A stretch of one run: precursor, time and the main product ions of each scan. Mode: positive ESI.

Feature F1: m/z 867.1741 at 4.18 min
{"peaks": [[337.0069, 4], [381.1700, 3], [395.0478, 2], [395.3069, 3], [396.9593, 3], [412.0695, 6], [413.2004, 5], [413.7405, 2], [414.1392, 13], [415.0927, 8], [433.9904, 3], [455.7719, 2], [553.2097, 3], [580.1486, 3], [590.1906, 2], [614.9909, 3], [625.3046, 2], [694.6467, 2], [704.3270, 3], [705.3250, 3], [720.3796, 32], [720.5460, 6], [721.2808, 22], [721.4887, 7], [722.3642, 26], [722.4962, 5], [723.4101, 13], [783.1197, 2], [783.4304, 3], [848.4069, 9], [849.5861, 2], [850.4427, 100], [850.6232, 9], [850.9313, 2], [851.4285, 35], [851.6056, 7]]}

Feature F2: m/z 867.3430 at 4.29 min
{"peaks": [[395.9511, 2], [397.1544, 3], [654.7112, 1], [704.3834, 4], [721.4288, 2], [722.3207, 3], [723.4630, 2], [798.2407, 1], [848.4872, 1], [849.1785, 1], [850.0224, 1], [850.4434, 100], [850.6848, 16], [851.4444, 38], [851.6933, 3], [865.3748, 2]]}

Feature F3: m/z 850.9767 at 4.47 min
{"peaks": [[362.1156, 3], [365.1126, 2], [378.2443, 2], [379.1381, 2], [380.0793, 3], [396.1415, 38], [397.1163, 9], [398.1275, 5], [558.2325, 3], [560.2318, 2], [690.7180, 2], [704.3578, 100], [704.5234, 12], [704.8075, 3], [705.3526, 90], [705.5610, 11], [706.4017, 27], [706.6249, 4], [707.4059, 5], [769.7748, 2], [805.9129, 2], [850.9709, 2]]}

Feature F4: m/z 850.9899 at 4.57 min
{"peaks": [[379.9907, 6], [382.1772, 3], [396.0824, 25], [397.1730, 23], [466.8651, 6], [473.0533, 14], [494.9594, 17], [507.7726, 4], [516.1785, 7], [522.0068, 11], [529.9674, 4], [559.0226, 8], [567.8970, 7], [570.0806, 6], [571.9623, 6], [576.0220, 7], [595.9777, 9], [605.1470, 8], [613.9561, 10], [646.9564, 4], [650.0834, 5], [656.1482, 21], [681.7095, 4], [704.3605, 100], [705.3622, 42], [705.6146, 5], [706.3979, 7], [721.0855, 3], [753.1163, 3], [784.0534, 5], [801.4913, 5], [803.2745, 8], [804.0533, 6], [815.3666, 10], [817.3041, 4], [833.1377, 17]]}

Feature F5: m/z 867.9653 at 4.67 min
{"peaks": [[378.0638, 3], [396.1673, 3], [398.1504, 2], [412.0577, 2], [413.0442, 1], [414.0969, 26], [415.1628, 6], [416.1771, 1], [576.3006, 2], [578.3005, 2], [705.3044, 1], [720.4196, 3], [721.3441, 2], [722.3936, 100], [722.6650, 2], [723.4047, 50], [723.6545, 3], [724.3981, 17], [724.5524, 2], [831.0865, 1], [848.3887, 2], [849.3564, 2], [850.4244, 4], [851.4234, 2], [866.4243, 29]]}

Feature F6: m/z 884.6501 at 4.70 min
{"peaks": [[259.0222, 5], [286.0847, 7], [339.9484, 8], [368.2106, 15], [369.1106, 6], [380.0487, 7], [382.0559, 14], [396.1728, 27], [397.0980, 11], [398.1467, 10], [412.0776, 19], [412.3620, 6], [413.0826, 11], [414.1493, 10], [431.0486, 7], [500.1294, 8], [593.3276, 9], [704.3531, 25], [704.5807, 6], [705.3630, 21], [720.4019, 9], [721.2098, 5], [722.2471, 23], [723.4211, 9], [724.3997, 7], [738.3524, 46], [739.3339, 28], [740.2793, 6], [741.3237, 6], [839.3920, 6], [853.4685, 9], [865.5234, 5], [866.4213, 100], [866.6442, 8], [867.4390, 58], [868.4180, 9]]}

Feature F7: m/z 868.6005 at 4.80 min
{"peaks": [[253.0710, 1], [378.0714, 5], [394.1010, 4], [396.0952, 6], [397.0613, 2], [398.0764, 2], [399.2345, 2], [413.0993, 2], [414.1200, 5], [415.0505, 1], [415.2649, 1], [416.2063, 3], [506.0101, 1], [538.7418, 1], [576.1893, 1], [632.2407, 1], [704.4407, 3], [706.3435, 2], [722.3812, 20], [723.4163, 20], [724.3998, 4], [724.6254, 3], [725.4242, 4], [807.4595, 1], [809.4514, 1], [849.2711, 1], [850.4470, 100], [850.6850, 6], [850.8688, 1], [851.4938, 51], [851.8563, 2], [852.4882, 16], [853.5667, 2], [866.4352, 21], [866.6689, 2]]}

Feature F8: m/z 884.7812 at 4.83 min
{"peaks": [[329.8343, 5], [368.2677, 9], [369.0969, 3], [379.0221, 4], [382.3038, 4], [388.9905, 4], [396.0592, 9], [398.0637, 6], [412.1622, 8], [413.0776, 4], [414.1291, 7], [430.9935, 9], [436.9249, 3], [476.9594, 4], [531.8342, 6], [646.9946, 4], [665.6262, 5], [704.3605, 19], [707.4689, 7], [720.2610, 9], [722.2411, 5], [724.3270, 5], [738.4645, 6], [739.2507, 8], [741.9612, 4], [840.5464, 9], [846.6790, 4], [848.1159, 7], [850.2405, 4], [852.3295, 5], [853.4723, 8], [866.4167, 100], [866.5858, 34], [867.4531, 61], [868.2682, 10], [868.4714, 14]]}

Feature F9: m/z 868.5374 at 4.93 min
{"peaks": [[380.1837, 4], [382.0940, 2], [395.1408, 2], [395.9979, 2], [396.1746, 3], [397.1154, 4], [398.1450, 13], [399.2326, 8], [413.0913, 1], [414.0906, 3], [508.8968, 1], [560.2494, 18], [560.4128, 5], [561.2404, 7], [704.3279, 3], [704.5113, 2], [705.4695, 2], [706.3948, 83], [706.6807, 4], [707.3624, 41], [707.6360, 4], [708.3179, 10], [720.3221, 4], [721.4455, 5], [722.3939, 21], [722.6364, 1], [723.3611, 9], [723.4734, 1], [724.4289, 3], [724.9622, 2], [850.4506, 28], [851.4723, 15], [851.6891, 1], [852.4829, 3], [866.4998, 100], [866.7434, 5]]}

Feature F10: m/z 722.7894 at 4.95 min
{"peaks": [[312.8644, 5], [317.8656, 12], [346.0220, 18], [346.8947, 4], [360.0179, 27], [367.9267, 6], [378.0258, 7], [378.2652, 2], [379.0810, 38], [391.8966, 8], [396.1315, 33], [397.3607, 3], [398.0743, 31], [398.3748, 5], [400.2405, 20], [414.0762, 45], [415.1783, 12], [423.8328, 5], [430.3971, 8], [474.9546, 2], [491.9858, 3], [513.9597, 6], [531.9479, 22], [534.8976, 21], [543.9907, 22], [556.0529, 28], [556.2504, 15], [560.1729, 85], [560.4059, 11], [560.7162, 4], [561.2970, 13], [576.1705, 20], [704.3472, 100], [705.3002, 27], [706.3398, 48], [721.2088, 8]]}

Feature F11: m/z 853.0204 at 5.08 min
{"peaks": [[365.0869, 2], [381.1346, 7], [398.1345, 27], [398.4823, 3], [399.1390, 12], [561.3060, 3], [562.2091, 3], [706.3830, 100], [706.6791, 4], [707.3911, 72], [707.6487, 4], [708.3729, 13], [708.5273, 6], [709.3575, 4]]}

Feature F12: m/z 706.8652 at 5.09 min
{"peaks": [[366.2657, 9], [367.1472, 2], [380.1906, 9], [381.2406, 2], [398.1176, 69], [398.4078, 7], [399.1462, 19], [412.1779, 1], [441.3966, 1], [560.3135, 100], [561.2812, 66], [562.3232, 5], [562.5596, 6], [563.2719, 2], [603.2719, 2], [630.2711, 1], [632.2091, 3], [690.1786, 6]]}

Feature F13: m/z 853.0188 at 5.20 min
{"peaks": [[366.2437, 2], [380.2442, 4], [381.2271, 1], [398.1668, 27], [399.1372, 13], [400.1249, 3], [706.4178, 100], [706.6240, 10], [706.7441, 3], [707.3955, 87], [707.7067, 3], [708.3914, 21], [708.5364, 4], [709.4983, 4], [850.4656, 2]]}

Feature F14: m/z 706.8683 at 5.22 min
{"peaks": [[366.1083, 3], [367.0449, 2], [367.3094, 2], [380.0787, 3], [398.1097, 43], [399.1168, 21], [412.3343, 2], [441.1527, 1], [538.8636, 1], [559.2000, 2], [560.2493, 100], [560.4062, 16], [561.2729, 53], [561.5283, 1], [562.2465, 9], [563.2246, 1], [675.4285, 1], [688.0780, 2], [688.3069, 2], [705.2826, 2]]}

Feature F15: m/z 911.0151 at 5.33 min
{"peaks": [[380.0355, 10], [398.1290, 39], [399.0632, 27], [399.2307, 4], [400.1005, 10], [706.3683, 25], [706.5379, 12], [707.3916, 14], [708.4489, 4], [716.0192, 6], [724.4598, 4], [749.4123, 5], [764.4004, 100], [765.4211, 56], [765.6332, 10], [766.4074, 42], [767.4492, 6], [850.4411, 25], [851.4557, 29], [851.6213, 5], [852.4745, 15], [853.3196, 6], [880.2718, 4], [909.4761, 9]]}

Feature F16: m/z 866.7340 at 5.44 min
{"peaks": [[378.2100, 1], [380.1872, 8], [382.1257, 2], [394.0819, 2], [395.1608, 2], [398.1243, 9], [412.1620, 17], [413.1033, 4], [414.1798, 3], [415.1349, 2], [416.0385, 2], [417.0025, 2], [441.0026, 2], [564.0222, 1], [688.6721, 2], [704.3080, 3], [705.2719, 2], [706.4130, 9], [707.3981, 6], [720.4495, 49], [721.4421, 31], [722.3701, 35], [722.5935, 4], [723.4785, 7], [780.3925, 2], [808.4359, 2], [809.6188, 2], [810.5089, 2], [822.3810, 4], [836.4476, 73], [837.4445, 37], [850.4637, 100], [851.4491, 48], [851.7645, 2], [864.5213, 17], [864.7075, 3]]}

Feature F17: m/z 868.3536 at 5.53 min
{"peaks": [[350.0843, 5], [366.9592, 3], [378.1538, 5], [380.0856, 5], [382.1779, 4], [384.0531, 8], [396.0298, 3], [397.2412, 3], [398.1069, 6], [399.2769, 4], [414.3646, 5], [577.2719, 3], [588.6170, 5], [704.2884, 4], [706.3840, 28], [720.3699, 3], [721.5804, 6], [722.3236, 35], [722.4697, 5], [723.3896, 19], [724.3971, 3], [738.2413, 5], [780.3073, 6], [781.3651, 6], [794.3809, 7], [807.3354, 3], [831.5540, 3], [836.4570, 50], [837.5014, 25], [838.4775, 7], [850.5127, 100], [851.4457, 53], [851.6346, 17], [852.4483, 21], [866.4813, 71], [866.6352, 9]]}

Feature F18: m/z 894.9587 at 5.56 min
{"peaks": [[275.8968, 12], [289.8348, 7], [346.8983, 16], [384.0532, 8], [398.1645, 19], [399.1332, 17], [444.7412, 7], [477.8969, 7], [505.9306, 10], [514.0538, 12], [515.7725, 7], [586.3033, 11], [610.8969, 11], [620.1155, 8], [645.4288, 12], [655.1487, 7], [706.2228, 12], [706.5074, 7], [720.1676, 10], [734.3829, 35], [737.4279, 10], [748.3721, 23], [749.3026, 14], [749.4944, 10], [750.4382, 100], [751.4493, 46], [756.2410, 7], [796.0545, 11], [805.2780, 17], [834.4503, 25], [837.6784, 7], [863.0883, 7], [875.2100, 7], [876.3397, 17], [876.9604, 21], [893.3977, 16]]}

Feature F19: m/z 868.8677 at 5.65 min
{"peaks": [[332.0536, 24], [344.9135, 20], [346.0840, 11], [397.0555, 32], [398.0260, 33], [414.1468, 18], [556.0535, 11], [582.8987, 24], [588.8656, 26], [633.1155, 30], [634.0532, 25], [669.1781, 18], [675.9279, 14], [689.9855, 19], [696.1570, 11], [706.3806, 18], [707.4451, 10], [708.1941, 24], [712.8346, 23], [722.2838, 18], [722.5906, 18], [723.3243, 16], [724.4175, 26], [776.9924, 21], [789.4591, 11], [822.5028, 24], [832.8655, 25], [833.9904, 17], [836.3642, 36], [837.4616, 28], [838.5057, 32], [840.1329, 29], [849.2671, 27], [849.5402, 15], [850.4312, 100], [851.5383, 34]]}

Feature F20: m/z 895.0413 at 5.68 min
{"peaks": [[366.1779, 7], [380.0218, 9], [398.0849, 6], [416.6783, 8], [424.1783, 15], [515.8975, 8], [535.8657, 6], [543.0532, 13], [547.1157, 8], [587.1698, 8], [589.0860, 6], [694.1214, 9], [698.0543, 9], [705.2001, 11], [720.3046, 8], [734.4596, 13], [738.1473, 8], [748.4797, 96], [749.3373, 100], [750.4000, 17], [750.8353, 8], [751.3732, 18], [805.3978, 7], [814.1156, 14], [814.4068, 6], [832.3352, 9], [834.3333, 18], [850.2489, 14], [851.4029, 6], [857.2717, 9], [859.2750, 13], [861.3271, 5], [874.5089, 6], [877.3364, 6], [879.3026, 7], [893.3969, 18]]}

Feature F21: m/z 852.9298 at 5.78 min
{"peaks": [[346.1465, 2], [380.2331, 4], [398.0901, 19], [398.2286, 6], [399.1871, 20], [429.0219, 2], [451.8034, 2], [454.8412, 2], [455.1213, 2], [499.1001, 3], [510.8535, 3], [558.1583, 2], [560.2734, 1], [561.2564, 4], [588.3342, 2], [631.0851, 3], [689.6527, 3], [690.1094, 2], [692.2805, 7], [697.9924, 1], [701.2418, 4], [704.3030, 3], [706.3542, 100], [706.4839, 12], [707.4399, 66], [708.3103, 18], [709.2782, 3], [717.2404, 2], [748.3257, 2], [770.4916, 2], [794.1175, 3], [808.8038, 3], [816.3035, 2], [820.6786, 2], [833.3861, 6], [836.3033, 2]]}

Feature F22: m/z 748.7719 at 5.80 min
{"peaks": [[369.1779, 8], [369.9999, 12], [398.0778, 7], [398.3091, 9], [398.9592, 5], [409.0218, 15], [415.9687, 11], [423.0323, 19], [424.1155, 8], [462.8969, 14], [464.9600, 5], [493.9904, 12], [507.6780, 19], [512.1484, 6], [516.9288, 12], [544.3030, 7], [561.2701, 4], [561.4655, 19], [568.8171, 5], [569.8654, 7], [584.2699, 4], [587.1460, 5], [595.1778, 5], [602.2633, 100], [602.4047, 17], [603.2736, 18], [604.3101, 20], [620.7186, 5], [623.0522, 4], [631.3600, 5], [646.1809, 31], [673.8967, 14], [674.1898, 5], [688.2379, 12], [688.4999, 6], [731.3068, 20]]}

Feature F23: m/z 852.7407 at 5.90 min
{"peaks": [[292.0734, 4], [292.2524, 3], [293.1813, 3], [310.1775, 7], [311.1328, 7], [328.1360, 4], [329.0988, 3], [344.1422, 4], [346.1229, 89], [347.1254, 76], [348.2269, 12], [381.0536, 5], [398.1595, 27], [399.1441, 14], [427.0222, 3], [533.6469, 4], [552.2719, 4], [553.0846, 2], [554.9907, 3], [557.0842, 5], [557.8109, 3], [559.1271, 5], [561.0343, 5], [595.0234, 3], [602.1155, 3], [641.0222, 3], [706.3428, 100], [706.5458, 7], [706.7935, 4], [707.3713, 69], [708.3545, 31], [821.1468, 3], [833.2750, 4], [833.4638, 5], [834.6155, 5], [836.0163, 6]]}

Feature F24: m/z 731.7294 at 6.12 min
{"peaks": [[491.2115, 2], [493.2003, 3], [509.1223, 7], [509.2603, 1], [510.2069, 3], [569.2568, 2], [671.3081, 100], [671.5490, 4], [672.2578, 37], [673.2574, 10]]}

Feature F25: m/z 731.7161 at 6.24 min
{"peaks": [[270.1155, 3], [355.0842, 1], [426.3036, 2], [457.0550, 1], [457.9280, 2], [462.9915, 1], [476.9905, 2], [478.8383, 3], [481.8387, 2], [490.9904, 2], [493.1417, 5], [509.1207, 7], [510.1016, 8], [511.3185, 4], [570.3345, 2], [671.2929, 100], [672.2423, 51], [673.2566, 12], [683.2715, 2], [686.3039, 4], [695.0529, 2], [712.9958, 3], [713.3660, 1], [714.4277, 1]]}

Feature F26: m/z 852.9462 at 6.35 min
{"peaks": [[251.8964, 6], [332.9594, 15], [344.8032, 14], [345.9592, 9], [346.8030, 8], [365.9592, 13], [374.9594, 9], [380.0536, 7], [398.2504, 16], [399.0011, 11], [407.0221, 13], [415.0530, 7], [453.8055, 13], [454.7409, 7], [544.1470, 7], [552.9904, 7], [631.0533, 17], [639.0643, 7], [652.0530, 8], [678.3971, 9], [689.3649, 6], [690.2098, 9], [692.2711, 6], [706.0574, 13], [706.4183, 100], [707.3279, 62], [707.5609, 6], [708.3908, 36], [746.9600, 7], [762.9284, 8], [785.0223, 7], [794.2410, 7], [817.4014, 8], [818.0214, 6], [834.1783, 12], [835.3511, 20]]}

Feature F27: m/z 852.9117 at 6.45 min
{"peaks": [[296.9282, 6], [381.0213, 3], [391.9068, 7], [398.0629, 12], [399.1133, 13], [411.1786, 4], [491.9279, 6], [505.1474, 4], [512.1467, 7], [524.9590, 4], [550.5531, 3], [603.2711, 3], [651.9276, 4], [654.9905, 10], [656.2097, 5], [693.2719, 9], [698.9908, 6], [704.9996, 3], [706.4460, 100], [707.3944, 83], [708.4083, 16], [709.2405, 5], [718.0856, 3], [756.0534, 8], [762.4250, 3], [762.6041, 6], [782.8963, 5], [784.1141, 8], [789.2408, 5], [794.2720, 6], [817.2801, 7], [833.2980, 15], [834.1481, 5], [834.4474, 7], [834.8363, 10], [835.3104, 17]]}

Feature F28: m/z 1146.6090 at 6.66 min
{"peaks": [[351.9464, 7], [367.8982, 17], [368.9394, 6], [385.8982, 8], [386.9212, 13], [435.9355, 18], [436.9311, 5], [471.9309, 4], [521.9827, 6], [532.0393, 5], [539.6802, 5], [540.0184, 23], [540.9951, 10], [582.0659, 4], [598.1694, 15], [599.1805, 11], [600.1152, 100], [601.0668, 48], [602.0606, 6], [603.0458, 5], [663.1452, 7], [832.2626, 7], [874.3182, 5], [874.7316, 7], [914.1204, 8], [1068.2548, 6], [1068.5186, 5], [1084.3051, 5], [1084.9495, 4], [1085.5903, 4], [1086.3120, 4], [1110.4520, 7], [1126.3112, 4], [1128.1212, 11], [1128.4761, 9], [1129.1238, 4]]}

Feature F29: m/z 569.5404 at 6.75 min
{"peaks": [[353.0297, 11], [354.0241, 2], [355.0007, 2], [491.1977, 2], [508.0750, 1], [509.1574, 100], [510.1222, 29], [511.1770, 6]]}

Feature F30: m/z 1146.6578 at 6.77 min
{"peaks": [[367.7997, 29], [386.8785, 12], [409.8300, 6], [435.9047, 29], [538.7424, 9], [541.0399, 10], [583.0614, 8], [596.5850, 9], [600.0625, 100], [601.0895, 54], [602.0948, 9], [636.2089, 10], [662.0626, 7], [665.0847, 8], [683.0394, 7], [684.9927, 7], [686.2720, 12], [712.1169, 12], [832.1394, 8], [833.0353, 12], [840.7729, 11], [862.4594, 7], [915.2407, 8], [930.1468, 7], [966.4138, 8], [976.3997, 7], [1027.3344, 7], [1084.5488, 9], [1086.2253, 17], [1098.8845, 11], [1110.4487, 8], [1126.4088, 8], [1127.2828, 15], [1127.5941, 23], [1128.0328, 18], [1128.3723, 17]]}

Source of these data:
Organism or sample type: Fungi
MS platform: amaZon X
Preparation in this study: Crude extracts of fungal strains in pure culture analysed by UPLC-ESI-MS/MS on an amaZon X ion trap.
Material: crude extract of pure fungal culture
Setting: root endosphere isolate
Method: UPLC-ESI-MS/MS, amaZon X
Title: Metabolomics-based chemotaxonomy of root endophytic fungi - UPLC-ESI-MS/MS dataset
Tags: Endophytes, Fungi
